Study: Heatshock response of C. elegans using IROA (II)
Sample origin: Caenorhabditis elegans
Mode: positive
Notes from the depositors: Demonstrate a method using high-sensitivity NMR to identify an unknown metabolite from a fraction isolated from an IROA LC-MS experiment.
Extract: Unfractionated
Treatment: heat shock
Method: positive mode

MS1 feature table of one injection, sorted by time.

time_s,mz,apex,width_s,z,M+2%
373,192.1020,9.5e5,5,-,-
373,580.1693,8.3e5,5,-,-
373,239.1253,8.1e5,5,-,-
373,228.1595,7.5e5,20,-,-
373,87.0441,7.2e5,5,-,-
373,119.0492,7.0e5,5,-,-
373,119.0856,6.9e5,5,-,-
373,197.1538,5.7e5,3,-,-
373,147.0441,5.7e5,6,-,-
374,207.1592,3.2e6,14,1,-
374,143.1068,3.2e6,6,-,-
374,125.0962,3.2e6,7,1,-
374,243.1017,1.3e6,5,-,-
374,113.0598,8.6e5,7,-,-
374,187.1329,6.0e5,8,-,-
374,131.1068,5.6e5,11,-,-
376,285.1309,5.2e6,5,-,-
376,128.1072,4.2e6,7,1,-
376,245.1384,3.6e6,5,-,-
376,129.0911,2.0e6,6,-,-
376,227.1279,1.1e6,5,-,-
376,227.1642,7.1e5,5,-,-
377,184.1334,1.8e6,5,-,-
377,109.1014,1.5e6,8,-,-
377,224.1258,1.2e6,5,-,-
377,202.1439,9.6e5,5,-,-
378,281.1747,1.0e6,5,-,-
379,153.0911,2.7e6,10,1,-
379,170.1177,2.3e6,4,-,-
380,107.0492,4.0e6,5,-,-
380,229.1410,1.7e6,13,-,-
380,211.1330,1.5e6,8,-,-
380,186.1490,6.5e5,6,-,-
380,251.1254,6.0e5,7,-,-
380,274.2013,5.4e5,11,-,-
381,212.1645,7.9e6,5,1,-
381,252.1570,7.5e6,5,1,-
381,142.1228,5.6e6,5,1,-
381,337.1047,3.9e6,6,1,-
381,316.1755,3.0e6,3,-,-
